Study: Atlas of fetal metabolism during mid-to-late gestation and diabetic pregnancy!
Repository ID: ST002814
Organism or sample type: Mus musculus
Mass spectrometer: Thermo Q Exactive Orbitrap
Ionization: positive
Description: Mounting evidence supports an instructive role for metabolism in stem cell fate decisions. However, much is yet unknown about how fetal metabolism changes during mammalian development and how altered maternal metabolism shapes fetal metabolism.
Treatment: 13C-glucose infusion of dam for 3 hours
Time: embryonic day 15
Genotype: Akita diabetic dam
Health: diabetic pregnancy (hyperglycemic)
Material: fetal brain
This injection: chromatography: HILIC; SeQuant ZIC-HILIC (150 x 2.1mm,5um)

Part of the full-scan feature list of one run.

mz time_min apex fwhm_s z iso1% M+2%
619.6121 1.55 1.3e6 23 1 43 13
282.2915 1.55 1.2e6 23 - - -
593.5970 1.55 7.8e5 20 1 38 -
468.1904 1.55 6.3e5 20 - - -
746.6038 1.55 6.0e5 23 1 48 -
466.1745 1.55 5.7e5 23 - - -
247.2415 1.55 5.1e5 29 - - -
280.2765 1.55 4.6e5 23 - - -
282.3037 1.55 4.5e5 26 - - -
394.3518 1.55 4.5e5 23 - - -
312.3251 1.55 4.5e5 32 - - -
830.5676 1.55 4.4e5 20 1 82 -
451.1634 1.55 4.0e5 17 - - -
282.2111 1.55 3.9e5 32 - - -
279.1586 1.55 3.9e5 23 - - -
444.3310 1.55 3.8e5 17 - - -
304.2475 1.55 3.6e5 23 - - -
482.4041 1.55 3.4e5 14 - - -
72.0439 1.55 2.9e5 14 - - -
400.3048 1.55 2.9e5 26 - - -
438.3779 1.55 2.9e5 20 - - -
350.3257 1.55 2.9e5 26 - - -
570.4568 1.55 2.5e5 17 - - -
558.2325 1.55 2.5e5 23 - - -
282.2783 1.60 3.3e8 29 1 20 2
563.5498 1.60 1.3e8 23 1 40 -
561.5343 1.60 3.2e7 23 1 39 -
299.3049 1.60 1.8e7 29 1 19 2
565.5650 1.60 1.4e7 23 1 40 8
559.5188 1.60 3.0e6 23 1 40 -
387.1922 1.60 2.3e6 26 1 26 -
265.2519 1.60 1.7e6 29 1 20 -
293.1901 1.60 7.6e5 20 2 32 -
280.2791 1.60 6.2e5 18 - - -
280.1366 1.60 6.1e5 20 - - -
325.3206 1.60 4.9e5 32 - - -
301.3206 1.60 3.5e5 29 - - -
488.3574 1.60 3.4e5 17 - - -
280.2630 1.65 9.4e7 26 1 20 2
256.2629 1.65 2.2e7 26 1 17 2
537.5344 1.65 2.1e7 23 1 40 6
284.2939 1.65 1.2e7 32 1 22 2
297.2893 1.65 1.2e7 26 1 19 -
404.2059 1.65 1.1e7 23 1 25 4
298.2733 1.65 4.2e6 23 1 18 -
278.2474 1.65 4.0e6 23 1 20 -
263.2364 1.65 3.2e6 26 1 22 -
535.5187 1.65 2.7e6 20 1 39 -
404.2188 1.65 2.7e6 26 1 20 15
243.1825 1.65 2.5e6 23 2 29 -
282.2946 1.65 2.3e6 26 - - -
282.4019 1.65 1.9e6 26 1 17 -
316.3200 1.65 9.0e5 26 - - -
563.5037 1.65 7.4e5 18 - - -
70.5689 1.65 6.1e5 29 - - -
563.1876 1.65 5.9e5 20 1 45 -
170.1173 1.65 5.6e5 26 - - -
282.2527 1.65 5.4e5 23 - - -
563.9006 1.65 5.2e5 23 - - -
668.4646 1.65 4.9e5 23 - - -
563.5131 1.65 4.3e5 18 - - -
703.5731 1.65 4.0e5 23 - - -
282.2161 1.65 3.8e5 29 - - -
323.3049 1.65 3.3e5 23 - - -
482.3234 1.65 3.3e5 26 - - -
184.1693 1.65 3.0e5 29 - - -
302.2448 1.65 3.0e5 32 - - -
140.8856 1.65 2.8e5 26 - - -
485.3578 1.65 2.8e5 15 - - -
295.2736 1.65 2.7e5 23 - - -
267.1220 1.65 2.6e5 20 - - -
316.2838 1.70 4.9e6 23 1 19 -
296.2576 1.70 3.5e6 23 1 24 -
387.1792 1.70 2.7e6 23 1 27 -
228.2318 1.70 2.0e6 23 1 15 -
316.2112 1.70 1.9e6 20 1 21 -
524.3701 1.70 1.8e6 26 1 31 -
509.5030 1.70 1.5e6 20 1 38 -
282.2310 1.70 1.3e6 20 - - -
310.2368 1.70 1.3e6 20 - - -
511.5189 1.70 1.1e6 26 1 33 -
200.2006 1.70 1.1e6 23 - - -
420.2008 1.70 7.6e5 23 1 27 -
283.1168 1.70 6.0e5 20 - - -
540.5537 1.70 5.5e5 23 - - -
245.2259 1.70 5.4e5 29 - - -
304.2601 1.70 5.3e5 26 - - -
403.1743 1.70 5.3e5 20 - - -
191.1639 1.70 4.7e5 20 - - -
280.3160 1.70 4.3e5 23 - - -
273.2896 1.70 4.2e5 23 - - -
270.2420 1.70 4.1e5 23 - - -
272.1851 1.70 3.4e5 15 - - -
236.1125 1.70 2.6e5 15 - - -
314.2682 1.75 3.8e6 18 1 17 -
288.2889 1.75 3.6e6 26 1 18 -
294.2421 1.75 2.7e6 23 1 17 -
312.2524 1.75 1.9e6 23 1 19 -
292.2263 1.75 9.8e5 23 - - -
522.3545 1.75 8.9e5 20 1 34 -
276.2319 1.75 8.5e5 20 1 20 -
328.2472 1.75 8.4e5 20 - - -
419.1690 1.75 7.7e5 18 - - -
282.3086 1.75 6.2e5 29 - - -
481.4717 1.75 5.9e5 18 1 44 -
308.2213 1.75 4.8e5 23 - - -
282.2440 1.75 4.7e5 20 - - -
436.1958 1.75 4.3e5 15 - - -
307.2370 1.75 4.3e5 17 - - -
198.1849 1.75 4.2e5 29 - - -
292.2394 1.75 4.1e5 20 - - -
400.3414 1.75 3.8e5 20 - - -
454.2922 1.75 3.4e5 15 - - -
248.1640 1.75 2.9e5 15 - - -
544.3388 1.75 2.8e5 17 - - -
326.2319 1.75 2.7e5 18 - - -
401.1586 1.75 2.5e5 17 - - -
258.2787 1.80 7.7e6 17 1 17 -
496.3387 1.80 5.5e6 20 1 28 7
163.1326 1.80 4.4e6 17 - - -
180.1591 1.80 1.5e6 15 - - -
186.1486 1.80 1.2e6 15 - - -
212.1642 1.80 8.8e5 20 1 12 -
227.1638 1.80 8.0e5 15 - - -
330.2629 1.80 6.4e5 17 - - -
242.1745 1.80 5.4e5 32 - - -
494.3229 1.80 3.9e5 20 - - -
347.2896 1.80 3.2e5 29 - - -
244.1905 1.80 3.1e5 12 - - -
469.1743 1.80 2.7e5 17 - - -
249.1958 1.80 2.5e5 15 - - -
230.2475 1.85 1.7e7 17 1 14 1
171.1488 1.85 5.2e5 282 - - -
264.2085 1.85 4.5e5 15 - - -
210.1485 1.85 4.0e5 18 - - -
200.1641 1.85 3.0e5 17 - - -
241.1906 1.89 9.6e6 12 1 12 -
229.1906 1.89 3.4e6 12 1 14 -
172.1329 1.89 3.0e6 18 1 9 -
135.1014 1.89 2.9e6 15 - - -
190.1436 1.89 1.6e6 12 - - -
170.1537 1.89 1.4e6 15 - - -
188.1643 1.89 1.1e6 12 - - -
282.1569 1.89 8.2e5 26 - - -
224.1640 1.89 4.7e5 15 - - -
221.1643 1.89 4.6e5 12 - - -
165.1119 1.89 4.4e5 12 - - -
344.2270 1.89 4.2e5 12 - - -
182.1383 1.89 3.5e5 12 - - -
312.1255 1.89 3.2e5 15 - - -
468.3074 1.89 2.8e5 20 - - -
182.1538 1.89 2.8e5 32 - - -
292.2113 1.89 2.6e5 12 - - -
302.1954 1.94 2.1e6 12 1 16 -
215.1749 1.94 1.4e6 12 - - -
192.0903 1.94 1.2e6 9 - - -
152.1279 1.94 6.4e5 14 - - -
221.1694 1.94 5.6e5 18 2 22 -
239.1749 1.94 3.5e5 9 - - -
192.1591 1.99 4.2e8 12 1 10 -
201.1593 1.99 1.2e8 9 1 11 -
184.1330 1.99 8.4e6 9 - - -
256.1302 1.99 5.9e6 12 1 10 -
174.1486 1.99 5.8e6 15 1 9 -
156.1381 1.99 1.8e6 12 - - -
88.0752 1.99 1.4e6 12 - - -
223.1412 1.99 9.6e5 9 - - -
256.1747 1.99 9.3e5 12 - - -
193.1556 1.99 9.1e5 9 - - -
202.1435 1.99 8.9e5 12 - - -
167.1063 1.99 7.4e5 12 - - -
143.1065 1.99 6.0e5 12 - - -
239.1385 1.99 5.9e5 160 - - -
200.1450 1.99 5.9e5 15 - - -
142.1224 1.99 5.7e5 15 - - -
239.1481 1.99 5.6e5 12 - - -
185.1169 1.99 5.0e5 18 - - -
204.1223 1.99 4.2e5 12 - - -
139.1115 1.99 4.2e5 12 - - -
216.1592 1.99 3.7e5 12 - - -
229.1541 1.99 3.1e5 12 - - -
166.1223 1.99 3.0e5 9 - - -
198.1486 1.99 2.8e5 14 - - -
187.1439 2.04 1.9e6 19 1 9 -
247.1660 2.04 1.3e6 15 - - -
327.3361 2.04 4.7e5 59 - - -
171.1125 2.09 1.9e6 232 - - -
104.0709 2.09 1.3e6 170 - - -
385.3414 2.09 4.5e5 37 - - -
114.0914 2.09 3.4e5 28 - - -
313.3204 2.09 3.4e5 58 1 16 -
342.3106 2.09 2.9e5 72 - - -
146.1173 2.14 5.0e5 22 - - -
190.1071 2.14 4.1e5 173 - - -
198.0523 2.20 5.7e6 19 1 6 -
181.0258 2.20 3.2e6 19 1 5 -
222.0521 2.20 5.9e5 25 1 7 -
188.1280 2.20 5.2e5 53 1 8 -
192.0686 2.20 3.0e5 44 - - -
173.1283 2.25 2.9e5 28 - - -
